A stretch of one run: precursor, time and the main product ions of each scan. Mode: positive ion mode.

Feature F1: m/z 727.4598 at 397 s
247.1301:66.7%
248.2044:74.5%
295.2120:43.1%
305.2018:74.5%
331.1517:88.3%
390.8015:82.4%
579.0675:47.1%
587.2767:60.8%
615.8362:60.8%
625.3359:100.0%
656.1356:84.3%
683.1998:49.0%
705.6572:90.2%
723.7689:41.2%

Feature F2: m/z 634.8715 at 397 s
128.9581:96.6%
155.0728:100.0%
159.9661:67.8%
287.1496:66.1%
380.1651:67.8%
383.0383:74.6%
408.7396:61.0%
429.1640:61.0%
430.9127:62.7%
448.8077:64.4%
465.9221:61.0%
498.9072:83.1%
553.3036:98.3%
589.7874:67.8%

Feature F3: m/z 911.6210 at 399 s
362.9262:78.8%
397.2418:82.7%
448.0077:78.8%
587.7745:92.3%
636.8967:69.2%
651.0027:100.0%
709.9367:61.5%
772.7125:55.8%
796.9495:55.8%
809.4376:80.8%
832.7685:78.8%
844.5149:69.2%
846.6620:57.7%
909.6357:53.8%

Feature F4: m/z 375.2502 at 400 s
112.9678:2.1%
263.2352:11.2%
264.1660:8.8%
277.7115:4.8%
311.0473:7.4%
311.3597:4.5%
334.3946:10.0%
373.3436:6.7%
375.2522:100.0%

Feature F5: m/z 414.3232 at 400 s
235.1277:53.8%
236.1481:100.0%
300.1574:73.1%
300.6714:59.6%
301.1375:59.6%
322.0275:9.6%
333.9070:82.7%
339.3223:82.7%
344.1974:73.1%
361.3130:34.6%
397.2895:51.9%
399.2875:30.8%
412.0992:57.7%

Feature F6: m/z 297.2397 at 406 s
95.0297:5.2%
158.9759:40.6%
163.0367:36.5%
226.9505:25.0%
256.2711:28.1%
257.2440:47.9%
258.2503:38.5%
275.2621:32.3%
281.2446:30.2%
295.1096:16.7%
295.1848:29.2%
297.2433:100.0%

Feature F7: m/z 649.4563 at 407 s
158.9684:16.3%
214.9813:17.6%
226.9572:28.6%
242.1587:18.1%
270.9681:18.5%
308.1227:24.2%
379.9209:19.8%
381.2527:20.3%
425.1371:15.4%
442.8239:15.9%
447.9102:16.3%
482.3947:17.6%
521.3022:15.4%
649.4520:100.0%

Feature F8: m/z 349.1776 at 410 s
119.0835:5.3%
128.9831:4.3%
213.0015:4.8%
215.1039:5.4%
216.9234:4.1%
249.0613:4.8%
296.9588:4.0%
302.2018:4.3%
305.7168:5.4%
328.2283:5.3%
332.1668:4.7%
334.7144:6.1%
347.1239:4.4%
349.1772:100.0%

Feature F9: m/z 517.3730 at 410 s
249.0676:24.4%
277.1143:17.4%
312.0164:45.2%
323.6900:15.6%
365.9427:22.6%
369.2587:38.3%
447.8935:27.8%
514.2780:30.4%
517.3729:100.0%

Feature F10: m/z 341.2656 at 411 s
106.0435:13.1%
185.1667:1.4%
273.1794:10.6%
298.1538:10.9%
309.2000:8.4%
339.2251:10.6%
339.3295:4.7%
341.2655:100.0%

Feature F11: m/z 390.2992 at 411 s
149.0313:19.3%
225.0358:18.9%
275.1963:13.9%
278.1891:15.6%
299.1306:15.1%
304.7609:18.9%
348.0222:13.4%
349.1816:14.3%
352.8059:6.3%
388.1704:16.8%
388.4018:12.2%
390.2965:100.0%

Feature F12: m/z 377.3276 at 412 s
161.1668:29.6%
211.1467:33.3%
222.1431:70.4%
226.9117:74.1%
226.9657:53.7%
243.9494:83.4%
247.3119:40.7%
263.1189:72.2%
310.2122:74.1%
321.1279:72.2%
335.1154:75.9%
356.8737:100.0%
362.8580:46.3%
375.2495:64.8%

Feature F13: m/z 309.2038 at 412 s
81.8921:26.5%
158.9659:20.4%
196.1554:2.6%
232.2583:19.9%
243.9398:24.0%
269.1447:16.3%
269.2264:6.1%
281.2213:13.8%
290.1762:25.5%
307.1872:30.6%
309.2068:100.0%

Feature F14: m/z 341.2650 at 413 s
211.0743:8.3%
273.1726:13.9%
302.2088:12.2%
305.1047:14.6%
317.1810:11.8%
339.2083:6.6%
339.2816:14.6%
341.2679:100.0%

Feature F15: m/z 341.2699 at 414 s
89.0745:13.0%
99.0427:89.2%
301.2026:26.1%
339.2557:100.0%

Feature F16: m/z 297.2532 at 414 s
90.9742:100.0%
118.0670:81.3%
158.9608:70.8%
193.9538:12.5%
220.2100:66.7%
226.9534:72.9%
239.2438:54.2%
257.1543:97.9%
257.2512:91.7%
263.2380:68.7%
276.2436:64.6%
295.1984:62.5%

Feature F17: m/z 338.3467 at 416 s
87.8913:76.0%
135.0011:88.0%
170.1523:84.0%
204.9574:100.0%
228.9639:58.0%
275.2722:100.0%
293.1880:72.0%
319.3079:72.0%
320.3009:54.0%
335.8809:52.0%

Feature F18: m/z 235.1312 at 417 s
202.1462:100.0%
220.8959:79.6%

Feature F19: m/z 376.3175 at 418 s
135.8371:5.1%
156.1404:5.9%
180.7890:4.7%
263.2542:5.5%
264.3206:6.8%
265.1597:8.1%
283.0264:5.8%
296.1944:4.9%
309.2043:5.5%
325.2459:5.9%
373.2277:4.5%
374.2793:11.7%
374.3087:9.9%
376.3189:100.0%

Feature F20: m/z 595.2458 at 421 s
86.8995:33.6%
209.1728:28.9%
214.8877:28.1%
226.9563:100.0%
230.1849:32.8%
423.1611:31.2%
424.8906:25.0%
433.0648:32.0%
441.8314:31.2%
446.2603:29.7%
481.1930:39.8%
550.8745:31.2%
558.2751:46.9%
591.8917:41.4%

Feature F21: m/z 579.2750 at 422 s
266.1521:27.2%
277.1638:34.4%
288.9262:18.4%
292.9354:33.6%
400.9028:28.8%
445.8945:23.2%
446.8280:26.4%
468.8823:25.6%
504.8697:21.6%
536.8712:24.8%
561.2417:22.4%
576.4170:39.2%
576.4504:28.8%
579.2693:100.0%

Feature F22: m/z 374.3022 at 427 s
112.0221:30.0%
133.1001:24.2%
206.1646:30.0%
254.7697:49.2%
269.0079:33.3%
270.1974:36.7%
281.8895:50.0%
309.1335:26.7%
328.2287:30.0%
335.1701:34.2%
337.1516:30.8%
371.1676:40.8%
372.2944:30.0%
374.3013:100.0%

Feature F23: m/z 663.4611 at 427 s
308.1964:35.1%
318.9418:60.8%
356.8287:27.8%
430.9188:33.0%
437.1717:27.8%
438.2126:32.0%
548.0530:50.5%
553.1061:19.6%
577.3408:35.1%
597.0512:30.9%
633.0551:20.6%
661.4567:47.4%
661.5212:30.9%
663.4623:100.0%

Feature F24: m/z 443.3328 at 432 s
127.1430:13.5%
235.1336:9.2%
298.8001:9.5%
331.2137:11.5%
337.2050:10.7%
373.3471:9.7%
374.2899:9.0%
397.1741:7.4%
406.4979:11.8%
407.8674:8.4%
440.9665:11.3%
441.2215:9.2%
441.3553:7.4%
443.3340:100.0%

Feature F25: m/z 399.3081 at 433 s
123.9363:26.2%
181.9282:22.0%
276.3265:20.2%
284.2601:32.2%
297.6865:17.3%
304.9554:28.0%
331.9240:16.1%
350.6558:28.0%
357.1443:6.5%
373.7780:28.6%
382.4080:10.1%
399.3089:100.0%

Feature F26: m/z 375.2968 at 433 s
123.0626:51.7%
158.9660:60.3%
242.9245:63.8%
263.8941:63.8%
291.1536:24.1%
296.8012:100.0%
308.8920:53.5%
355.1949:69.0%
361.0857:48.2%

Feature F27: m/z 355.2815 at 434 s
98.0431:6.7%
123.1157:7.0%
151.1450:9.4%
220.7540:9.3%
226.9417:6.7%
287.1996:6.7%
331.2717:6.7%
331.3086:44.7%
332.3038:11.8%
335.1919:6.5%
336.3030:6.5%
353.2739:10.2%
353.3228:10.8%
355.2815:100.0%

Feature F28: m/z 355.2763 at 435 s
129.0781:12.3%
185.0257:10.4%
287.2066:10.2%
288.9168:10.9%
299.1786:9.2%
306.0337:11.4%
310.9451:9.7%
314.2846:9.2%
331.3066:40.7%
332.3036:9.0%
332.4136:13.0%
353.2174:9.5%
353.2675:17.5%
355.2814:100.0%

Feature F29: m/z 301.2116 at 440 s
230.2424:88.9%
240.2361:75.6%
299.1371:71.1%
299.1784:91.1%
299.2060:100.0%

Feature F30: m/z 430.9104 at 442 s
101.0793:17.1%
158.9645:28.1%
170.9942:18.0%
226.9500:100.0%
294.9384:18.9%
312.3044:16.7%
335.2969:15.8%
362.9268:22.8%
369.2048:17.5%
386.7906:19.3%
428.2201:19.7%
429.2215:18.0%
429.2528:19.7%
429.2941:18.4%

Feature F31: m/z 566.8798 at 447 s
158.9610:33.6%
226.9597:38.9%
243.2411:38.1%
294.9410:100.0%
311.2682:36.3%
362.9279:87.6%
363.9355:38.9%
430.9062:40.7%
435.1598:33.6%
465.2184:33.6%
499.3494:38.1%
500.8983:37.2%
549.5076:31.0%
565.2861:31.0%

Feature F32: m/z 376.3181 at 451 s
104.9212:7.0%
242.9121:5.9%
262.9057:6.9%
263.1284:5.9%
271.2255:6.2%
296.6846:8.1%
315.2345:5.6%
322.2630:7.8%
333.8085:5.5%
333.9104:5.5%
374.1898:5.9%
374.2629:6.7%
374.3014:5.6%
376.3174:100.0%

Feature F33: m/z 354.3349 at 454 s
109.1025:28.0%
111.0822:34.3%
134.9708:33.6%
143.0874:33.6%
212.2062:68.6%
220.9400:28.0%
301.2923:52.4%
319.3000:58.1%
325.0519:41.3%
331.2959:64.4%
332.2962:32.2%
335.2934:29.4%
336.3281:100.0%
354.3311:30.1%

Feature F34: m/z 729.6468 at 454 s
226.9464:16.3%
234.8526:15.1%
241.1407:16.3%
300.8745:19.4%
311.0009:20.2%
362.9218:18.7%
376.3172:100.0%
377.2022:14.7%
377.3207:38.1%
379.3273:16.3%
387.2645:13.1%
460.8921:15.1%
669.1435:17.5%
692.4281:13.5%

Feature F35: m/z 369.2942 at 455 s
131.1165:5.6%
235.1272:18.4%
283.1434:13.9%
295.0171:10.2%
301.2094:15.0%
331.2277:13.2%
334.0045:4.5%
365.2422:10.5%
367.3372:10.5%
369.2942:100.0%

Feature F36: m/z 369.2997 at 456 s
100.8734:16.8%
220.9342:23.0%
307.1453:13.3%
329.2784:25.0%
367.2001:18.4%
369.2954:100.0%

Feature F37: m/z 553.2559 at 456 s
273.1824:30.9%
362.9144:22.8%
424.8335:26.9%
438.5080:25.5%
485.2447:28.2%
503.0428:22.1%
510.2868:22.1%
527.9625:30.2%
547.5074:23.5%
550.6180:26.9%
551.0478:49.0%
551.3422:22.1%
551.6179:22.8%
553.2524:100.0%

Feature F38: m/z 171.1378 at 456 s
77.4214:30.1%
119.1031:17.5%
128.1391:2.7%
167.7050:23.5%
171.1364:100.0%

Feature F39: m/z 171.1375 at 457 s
101.3719:12.4%
117.6394:7.1%
153.1262:27.1%
167.6640:2.9%
171.1396:100.0%

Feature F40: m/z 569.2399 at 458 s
226.9505:44.3%
232.8957:33.0%
294.9386:38.1%
297.8204:26.8%
343.8649:43.3%
362.9262:100.0%
363.9467:39.2%
367.1927:36.1%
381.2645:48.5%
414.8751:38.1%
430.9041:47.4%
431.9313:33.0%
435.1762:23.7%
502.8823:35.1%

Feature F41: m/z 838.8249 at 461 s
158.9584:48.8%
216.9145:26.8%
357.2043:30.7%
430.9100:52.7%
433.0237:26.8%
566.8808:100.0%
634.8383:29.1%
634.8734:25.2%
635.8721:44.1%
657.4417:37.8%
700.4067:38.6%
702.8560:33.1%
735.1436:30.7%
770.8392:29.9%

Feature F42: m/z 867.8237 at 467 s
185.8660:46.2%
226.9506:100.0%
227.9562:49.5%
306.1766:47.3%
339.2011:46.2%
374.2207:36.5%
426.8093:35.5%
470.9233:50.5%
528.9008:41.9%
566.8439:38.7%
634.9943:39.8%
721.8115:47.3%
728.8279:36.5%
863.7502:48.4%

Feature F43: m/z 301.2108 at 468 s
125.1358:27.2%
200.1254:2.8%
235.1276:24.4%
240.1439:14.3%
241.2431:12.9%
257.2409:19.8%
258.2090:16.1%
258.2528:41.9%
273.1432:13.4%
276.2705:11.1%
286.7253:2.8%
299.1917:29.5%
301.2128:100.0%

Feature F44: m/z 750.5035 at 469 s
226.9537:32.9%
322.1000:45.9%
328.9178:40.0%
419.7788:43.5%
421.8896:43.5%
491.9190:38.8%
560.4652:35.3%
595.8312:34.1%
693.3934:35.3%
704.4905:37.6%
710.3611:41.2%
711.3959:16.5%
746.9448:30.6%
750.5038:100.0%

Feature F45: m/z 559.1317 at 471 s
136.8829:28.3%
226.9526:23.1%
286.9440:17.9%
288.9095:20.8%
301.2234:20.8%
352.9046:20.8%
450.4032:16.2%
479.5139:17.9%
493.8670:19.1%
503.7349:18.5%
513.2178:22.5%
554.0325:34.1%
555.8705:16.8%
559.1329:100.0%

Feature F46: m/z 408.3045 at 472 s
137.8721:14.4%
150.0905:19.2%
165.1119:13.8%
192.0819:13.5%
207.1559:23.6%
220.1685:15.7%
221.1736:95.4%
222.1722:23.6%
236.1610:22.5%
250.1773:100.0%
251.1828:19.0%
266.1767:31.7%
362.3038:26.8%
406.2168:19.8%

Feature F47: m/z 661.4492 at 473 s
184.8849:16.7%
226.9565:12.8%
252.8764:17.1%
257.2150:13.2%
272.3147:14.1%
277.1508:12.8%
278.1822:15.8%
362.9259:18.8%
388.8448:12.4%
397.2572:20.1%
406.3251:18.8%
430.8977:14.5%
616.4443:14.5%
661.4464:100.0%

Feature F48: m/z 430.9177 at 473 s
158.9634:35.6%
226.9481:100.0%
227.0374:9.6%
227.2714:9.6%
227.9440:20.9%
249.1524:23.2%
252.8859:28.2%
303.9308:9.0%
362.9107:7.9%
410.2865:10.2%
428.3730:19.8%
429.0117:24.9%
429.2467:20.3%

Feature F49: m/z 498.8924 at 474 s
158.9634:26.3%
226.9538:100.0%
228.9458:26.3%
235.1426:29.6%
289.9966:19.7%
317.8477:42.8%
327.1979:23.0%
362.9250:53.3%
396.1592:23.0%
429.8985:19.1%
430.9302:32.2%
456.3787:21.1%
464.2528:21.1%
496.3116:27.0%

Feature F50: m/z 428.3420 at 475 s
82.9056:49.4%
223.1170:68.5%
226.9516:100.0%
227.9531:25.8%
242.0845:38.2%
279.8945:59.5%
294.9387:37.1%
303.2372:53.9%
361.3730:37.1%
362.9184:24.7%
408.4985:42.7%
425.2682:44.9%
426.2830:71.9%
426.3117:25.8%

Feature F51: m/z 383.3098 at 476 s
80.9116:5.5%
209.9424:26.4%
284.1594:49.4%
315.9417:22.0%
340.1547:39.6%
340.8929:51.7%
381.1868:37.4%
381.2412:48.3%
381.3073:54.9%
383.3070:100.0%

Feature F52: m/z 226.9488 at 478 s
90.9819:39.6%
153.1335:54.7%
154.1425:4.7%
158.9675:100.0%
161.0178:38.7%
172.0946:44.3%
194.1398:48.1%
199.9790:43.4%
211.0224:5.7%
211.1757:36.8%
213.1557:46.2%
225.1128:52.8%
225.1374:42.5%
225.1792:38.7%

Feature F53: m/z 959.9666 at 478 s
160.9344:49.0%
209.9714:27.4%
264.9299:39.2%
293.1299:46.1%
333.1255:25.5%
365.1364:30.4%
404.9186:40.2%
450.1841:28.4%
455.3041:30.4%
480.0464:25.5%
524.8260:36.3%
556.6833:38.2%
858.8441:30.4%
959.9666:100.0%

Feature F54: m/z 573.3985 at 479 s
135.0544:50.5%
231.0226:30.3%
242.2179:42.4%
261.0343:30.3%
361.1956:33.3%
362.9225:25.2%
435.3467:38.4%
441.1423:28.3%
570.3419:45.5%
570.3942:55.6%
571.3690:34.4%
571.5308:57.6%
571.8877:27.3%
573.4038:100.0%

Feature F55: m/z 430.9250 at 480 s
158.9671:30.8%
224.2155:28.9%
226.9479:100.0%
227.9593:20.8%
228.9550:21.4%
369.1941:18.9%
409.2878:17.6%
428.2540:27.7%
428.3199:10.1%
428.8226:23.9%
429.1853:17.0%

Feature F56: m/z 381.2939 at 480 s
84.9294:12.3%
145.9565:18.7%
264.9235:25.7%
297.9890:17.7%
323.3181:17.7%
340.1917:17.1%
344.1309:16.6%
375.4500:9.6%
379.2970:20.3%
381.2990:100.0%

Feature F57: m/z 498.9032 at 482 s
90.9685:23.6%
169.8096:19.1%
225.1460:19.1%
226.8994:20.8%
226.9518:100.0%
237.1090:17.4%
294.9283:18.0%
362.9285:43.3%
424.9196:25.9%
430.9210:25.9%
431.9310:21.4%
455.3161:23.6%
456.1234:27.0%
461.2385:20.2%

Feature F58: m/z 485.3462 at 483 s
129.0349:38.0%
216.9202:35.7%
350.2081:22.5%
457.6673:23.3%
483.2426:16.3%
483.3039:26.4%
485.3438:100.0%

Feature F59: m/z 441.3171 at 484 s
158.9682:11.5%
173.1402:10.3%
179.9548:12.6%
226.9503:8.5%
238.9051:8.7%
267.1173:8.2%
306.8835:7.7%
308.8985:10.3%
348.7571:10.3%
371.1591:20.8%
397.3997:9.2%
430.9221:8.5%
439.1455:10.8%
441.3178:100.0%

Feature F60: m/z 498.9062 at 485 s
186.0204:28.1%
226.9513:100.0%
227.0343:22.2%
228.8733:25.1%
261.2171:29.9%
312.2939:24.0%
328.2245:28.1%
362.9314:21.0%
430.9056:49.7%
455.1419:21.0%
455.3754:22.8%
466.8160:24.0%
467.2849:21.0%
495.8369:22.8%

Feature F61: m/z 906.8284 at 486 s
123.1155:21.4%
158.9683:42.8%
226.9541:100.0%
298.1843:24.1%
430.9040:27.8%
567.9003:21.9%
609.7711:23.5%
634.8604:20.3%
635.8513:21.4%
637.9156:21.9%
702.8524:19.8%
707.4188:21.4%
776.8106:22.5%
848.7989:24.1%

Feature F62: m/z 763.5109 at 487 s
226.9443:28.6%
249.1491:37.3%
289.1496:30.2%
294.1870:27.0%
399.2190:31.0%
451.2227:28.6%
530.8288:31.7%
541.1825:36.5%
624.9128:37.3%
719.5076:34.9%
727.0011:35.7%
742.7499:41.3%
760.6313:48.4%
763.5149:100.0%

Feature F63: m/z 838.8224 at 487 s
158.9625:26.7%
226.9517:100.0%
253.8805:24.0%
299.1817:24.0%
300.1947:30.8%
362.9251:31.5%
430.9108:67.1%
498.9115:24.7%
502.9308:30.8%
633.3093:27.4%
634.8630:21.9%
634.8981:28.1%
702.8260:32.9%
702.8647:39.7%

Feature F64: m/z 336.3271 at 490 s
107.0831:30.2%
154.1178:31.4%
165.1223:26.4%
197.1855:21.4%
222.1757:30.8%
237.2442:20.8%
271.1535:18.9%
280.2678:15.1%
301.2934:26.4%
302.2747:22.0%
319.2987:100.0%
320.3152:52.2%
333.1763:22.6%
336.3265:46.5%

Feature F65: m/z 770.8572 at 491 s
226.9500:38.5%
297.1721:31.1%
336.1368:32.6%
362.9271:37.0%
397.2978:31.1%
430.7499:30.4%
430.9192:56.3%
498.8873:34.1%
498.9085:46.7%
566.8854:28.9%
571.9217:33.3%
634.8615:100.0%
636.9026:42.2%
755.2693:48.9%

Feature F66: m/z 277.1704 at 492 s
221.1537:100.0%
239.9252:70.7%
263.2387:39.7%
275.1208:36.2%

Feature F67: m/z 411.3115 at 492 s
273.1732:44.8%
285.2514:28.0%
305.8811:29.0%
344.2273:31.8%
345.2361:30.8%
347.1766:31.8%
349.2713:32.7%
353.2888:35.5%
371.1628:42.1%
385.8726:60.7%
409.2037:27.1%
409.2922:34.6%
409.3245:26.2%
411.3080:100.0%

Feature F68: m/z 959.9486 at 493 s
84.0969:29.8%
226.9518:64.9%
233.0842:29.0%
309.2805:33.3%
362.9221:36.0%
386.2397:30.7%
444.8244:38.6%
461.2049:42.1%
467.8624:41.2%
559.5554:31.6%
756.8445:29.8%
827.2925:41.2%
837.3063:40.4%
959.9590:100.0%

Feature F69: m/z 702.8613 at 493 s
158.9623:48.8%
226.9504:43.8%
283.2946:35.5%
294.9321:29.8%
305.9886:28.9%
362.9315:33.1%
369.2055:32.2%
430.9116:100.0%
434.2759:32.2%
474.2728:31.4%
498.9064:65.3%
568.8930:28.1%
633.0951:28.9%
634.8791:37.2%

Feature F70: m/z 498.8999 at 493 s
144.9842:39.8%
175.1498:42.5%
226.9507:100.0%
251.1610:24.8%
294.9383:38.1%
362.9281:58.4%
394.3157:30.1%
441.7821:45.1%
492.9789:15.0%
495.3105:29.2%
497.3191:29.2%

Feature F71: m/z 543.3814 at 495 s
100.1094:72.8%
174.9470:65.5%
184.8932:83.7%
291.0382:89.1%
309.3750:96.4%
409.2151:78.2%
432.9207:72.8%
514.1566:63.6%
523.4042:63.6%
527.9996:81.8%
534.0398:100.0%
540.3179:80.0%
540.8686:63.6%
541.3497:76.4%

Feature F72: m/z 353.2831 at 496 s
295.2754:77.0%
296.2745:35.4%
313.2906:67.2%
314.2936:24.8%
315.2877:28.3%
331.3016:100.0%
332.2965:31.9%
332.3484:19.5%
333.3034:29.2%
333.3288:14.2%
349.3043:23.0%
351.1667:18.6%
351.2114:68.2%

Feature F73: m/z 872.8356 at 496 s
226.9495:100.0%
343.1125:36.5%
430.9063:29.6%
446.8330:42.6%
566.8987:43.5%
585.6724:28.7%
602.1878:32.2%
640.1505:31.3%
702.9011:35.6%
704.7596:51.3%
815.3144:28.7%
828.0138:33.9%
845.1337:30.4%
871.1890:60.0%

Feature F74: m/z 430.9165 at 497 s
158.9635:18.0%
164.9893:10.0%
218.9244:8.5%
226.9514:100.0%
227.9472:9.7%
228.9593:11.7%
263.1253:10.0%
269.1645:11.7%
294.9409:17.8%
319.1657:10.0%
346.1904:10.2%
362.9153:10.0%
428.7194:10.9%
429.2306:9.2%

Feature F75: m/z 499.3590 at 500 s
90.9782:21.7%
226.9497:100.0%
227.9414:20.7%
294.9429:21.7%
306.0028:23.7%
362.9351:49.0%
385.2354:14.1%
415.8086:18.7%
430.9091:16.2%
443.2143:14.6%
495.8337:21.2%
496.3125:21.7%
496.3505:18.7%
499.3571:85.4%

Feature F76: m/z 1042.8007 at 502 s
158.9675:26.4%
186.0100:25.8%
203.0132:30.1%
226.9506:100.0%
226.9778:31.3%
294.9322:25.8%
362.9253:33.1%
430.9044:49.7%
498.9050:28.8%
566.8998:27.0%
906.8081:37.4%
907.3564:33.7%
941.3439:31.3%
945.4702:27.0%

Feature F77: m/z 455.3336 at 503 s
184.8959:24.9%
252.8766:29.1%
293.1779:40.0%
310.3490:29.1%
320.8641:20.6%
390.3341:22.4%
390.8454:21.2%
413.2634:19.4%
422.8508:17.6%
434.8941:22.4%
453.2042:32.1%
453.2932:17.0%
453.3610:17.0%
455.3331:100.0%

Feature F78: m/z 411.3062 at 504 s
242.1837:4.9%
254.0236:11.3%
303.3657:21.2%
316.3134:17.2%
341.2459:14.8%
373.1780:16.3%
393.7862:14.8%
394.4026:19.7%
409.2393:21.7%
411.3026:100.0%

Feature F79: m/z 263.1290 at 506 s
95.5133:45.4%
95.6476:34.5%
160.5532:9.1%
213.4373:76.3%
242.8684:100.0%
257.5087:81.8%

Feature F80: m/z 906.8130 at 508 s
158.9643:68.5%
216.9174:29.5%
226.9540:100.0%
301.2061:27.5%
326.2049:30.9%
348.8539:28.2%
352.8840:28.9%
362.9295:31.5%
596.7975:30.9%
634.8679:49.0%
634.8955:30.9%
702.8517:40.3%
770.8522:63.1%
838.8493:40.3%

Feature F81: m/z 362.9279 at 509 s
90.9742:35.4%
132.8727:17.7%
158.9643:100.0%
195.1003:30.0%
226.9549:62.3%
228.9578:20.8%
261.0275:23.8%
265.0786:36.9%
322.0092:26.1%
360.2086:13.1%
360.3144:27.7%
361.1573:25.4%
361.1952:28.5%
361.2443:25.4%

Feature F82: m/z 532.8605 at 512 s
226.9556:37.0%
237.1648:11.8%
277.1447:18.1%
395.2217:34.7%
430.9151:14.2%
453.7812:33.9%
497.3152:24.4%
517.2895:17.3%
524.5165:28.4%
529.3777:28.4%
530.2344:38.6%
531.2661:15.0%
531.3511:33.1%
532.8582:100.0%

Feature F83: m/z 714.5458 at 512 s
165.1609:39.0%
226.9512:32.4%
242.9280:34.3%
253.8812:42.8%
298.8900:40.9%
444.8710:32.4%
447.2956:100.0%
457.2601:30.5%
489.4550:37.1%
692.7915:42.8%
693.7242:49.5%
711.5505:36.2%
712.0549:39.0%
714.5407:58.1%

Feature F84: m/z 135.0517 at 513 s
115.9649:71.9%
121.0836:100.0%

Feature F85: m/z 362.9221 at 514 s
101.9256:37.0%
158.9632:63.0%
206.0100:38.6%
226.9504:100.0%
227.0134:30.2%
291.9757:26.0%
297.1302:10.9%
337.1365:33.6%
347.1386:43.7%
350.1227:30.2%
353.9878:26.9%
359.7138:39.5%
360.3142:27.7%

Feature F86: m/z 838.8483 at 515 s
90.9723:22.3%
146.1727:22.8%
160.9620:24.8%
226.8754:24.3%
226.9513:80.1%
235.1211:23.3%
299.8087:24.3%
369.1438:24.3%
409.7825:21.9%
430.9170:50.0%
498.9088:28.1%
566.8843:100.0%
617.3536:22.3%
702.8697:35.0%

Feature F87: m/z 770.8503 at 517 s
158.9640:69.5%
226.9523:55.1%
362.9270:46.1%
363.9124:24.0%
430.9176:100.0%
498.9017:56.9%
499.9072:27.5%
566.8935:56.9%
567.8983:24.0%
634.8768:26.3%
635.4604:30.5%
702.8426:23.4%
707.5835:26.3%
768.5790:26.3%

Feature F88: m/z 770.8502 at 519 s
158.9630:45.5%
226.9547:84.8%
254.8711:32.4%
332.2974:31.7%
362.9164:40.7%
429.2287:33.1%
430.9123:100.0%
431.9142:35.9%
433.3760:33.1%
498.9032:37.9%
505.3389:76.6%
566.8825:64.8%
634.8615:41.4%
634.8947:49.0%

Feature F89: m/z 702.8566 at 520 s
158.9677:81.0%
223.9742:29.2%
226.9478:97.3%
233.0842:29.2%
237.1339:32.6%
365.1211:31.3%
430.9152:100.0%
439.8636:30.6%
473.6705:31.3%
498.8998:47.6%
566.8906:37.4%
667.3182:31.3%
684.4239:36.7%
702.8484:49.0%

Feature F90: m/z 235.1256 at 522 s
136.0740:21.3%
171.0311:10.6%
212.8915:21.3%
218.8539:30.6%
233.0753:21.3%
235.1293:100.0%

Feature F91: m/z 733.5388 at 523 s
90.9761:43.7%
189.1171:30.3%
226.9541:62.7%
259.1178:30.3%
362.9309:31.0%
393.3042:29.6%
441.9700:33.8%
699.9592:33.1%
703.8665:30.3%
712.1279:31.7%
714.4507:34.5%
730.6393:37.3%
731.9203:36.6%
733.5447:100.0%

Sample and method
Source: Homo sapiens
Acquired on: maXis
Preparation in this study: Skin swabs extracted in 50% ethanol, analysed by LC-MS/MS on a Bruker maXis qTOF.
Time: day 5
Material: facial skin swab
Study: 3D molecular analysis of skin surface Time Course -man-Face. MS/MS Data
